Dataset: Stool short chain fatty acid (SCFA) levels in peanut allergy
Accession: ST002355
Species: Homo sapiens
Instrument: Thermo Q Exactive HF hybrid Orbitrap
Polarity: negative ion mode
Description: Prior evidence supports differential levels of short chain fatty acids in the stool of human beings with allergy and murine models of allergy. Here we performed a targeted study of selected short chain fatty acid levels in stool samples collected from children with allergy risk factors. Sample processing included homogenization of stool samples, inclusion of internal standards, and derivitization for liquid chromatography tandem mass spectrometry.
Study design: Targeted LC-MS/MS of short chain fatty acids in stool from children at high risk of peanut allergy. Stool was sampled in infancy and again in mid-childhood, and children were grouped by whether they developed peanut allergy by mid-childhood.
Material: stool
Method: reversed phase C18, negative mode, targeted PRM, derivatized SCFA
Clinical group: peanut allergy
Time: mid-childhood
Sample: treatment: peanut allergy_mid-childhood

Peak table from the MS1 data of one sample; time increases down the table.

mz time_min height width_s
156.8948 9.96 4.9e3 13
339.9123 9.96 6.9e3 2
188.9512 9.97 2.4e4 1
374.1366 9.97 1.0e4 3
336.1765 9.97 2.2e4 6
391.1269 9.97 7.9e3 2
165.0187 9.97 6.0e3 26
326.8551 9.97 5.8e3 5
364.1078 9.97 5.1e3 2
251.1267 9.98 1.5e4 2
328.1310 9.98 1.4e4 2
331.0803 9.98 1.0e4 3
230.1480 9.99 9.4e3 3
187.8733 9.99 5.6e3 30
174.9967 9.99 1.9e4 6
235.9905 9.99 1.5e4 6
181.0159 9.99 9.8e3 6
339.9119 9.99 7.1e3 1
243.0109 9.99 5.4e3 31
283.9474 10.00 5.2e3 33
300.9747 10.00 5.9e3 9
266.9104 10.00 5.0e3 4
190.9482 10.01 2.2e4 10
215.0098 10.01 1.4e4 4
342.8219 10.01 1.1e4 5
340.8243 10.02 2.2e4 6
338.8263 10.02 1.2e4 6
339.9118 10.02 7.7e3 2
224.9135 10.02 6.7e3 69
256.9393 10.02 6.2e3 5
170.8327 10.02 5.0e3 13
152.9247 10.02 5.3e3 15
258.9365 10.03 5.5e3 10
298.1569 10.03 5.0e3 5
354.8961 10.03 5.3e3 1
415.8674 10.03 5.2e3 7
183.9127 10.03 5.0e3 11
180.8123 10.04 6.8e3 4
443.1695 10.04 7.5e3 2
339.9124 10.04 6.9e3 4
210.9301 10.04 5.3e3 2
275.0316 10.04 5.1e3 1
256.0216 10.05 5.1e3 7
256.1022 10.05 7.4e3 5
179.9808 10.05 5.1e3 20
414.1178 10.06 1.2e4 3
162.9819 10.06 5.6e3 39
288.9151 10.06 5.0e3 4
223.9022 10.06 9.0e3 55
242.8763 10.07 5.4e3 31
316.8879 10.07 5.0e3 18
246.0734 10.07 6.1e3 4
217.9281 10.08 2.6e4 3
235.9924 10.08 9.5e3 2
256.9395 10.08 6.9e3 6
181.0171 10.08 6.5e3 2
435.8949 10.08 5.8e3 12
227.9669 10.08 5.3e3 11
298.1569 10.09 5.4e3 35
226.9008 10.09 5.6e3 18
351.1246 10.10 2.6e4 2
174.9144 10.10 1.9e4 8
165.0430 10.10 1.7e4 3
235.8617 10.10 1.4e4 8
393.0811 10.10 9.5e3 3
341.0957 10.10 6.4e3 2
339.9125 10.10 9.8e3 3
366.0618 10.10 5.5e3 3
261.8514 10.10 5.1e3 13
186.9336 10.10 5.0e3 7
227.0423 10.11 1.2e4 4
327.1642 10.11 7.2e3 8
226.9277 10.11 6.3e3 34
416.8477 10.11 6.0e3 44
210.9300 10.12 6.6e3 7
365.9503 10.12 5.5e3 3
327.0524 10.12 6.7e3 3
247.9628 10.12 5.8e3 26
168.9197 10.12 5.2e3 16
431.1330 10.13 9.4e3 2
326.8551 10.13 5.1e3 29
324.9087 10.13 5.0e3 10
423.8438 10.13 5.4e3 7
348.8599 10.15 5.0e3 19
180.8124 10.15 7.7e3 23
301.0584 10.17 1.5e4 3
169.0864 10.17 1.2e4 10
339.9125 10.17 8.4e3 12
317.1089 10.17 7.2e3 4
267.8872 10.17 5.5e3 18
152.9247 10.17 5.2e3 23
165.0551 10.17 1.3e4 10
295.9059 10.17 5.4e3 48
389.8925 10.17 5.4e3 15
188.9512 10.18 1.3e4 3
199.8994 10.18 7.8e3 19
400.9101 10.18 6.2e3 76
226.9696 10.18 5.0e3 9
174.9154 10.19 1.6e4 2
235.8633 10.19 1.2e4 2
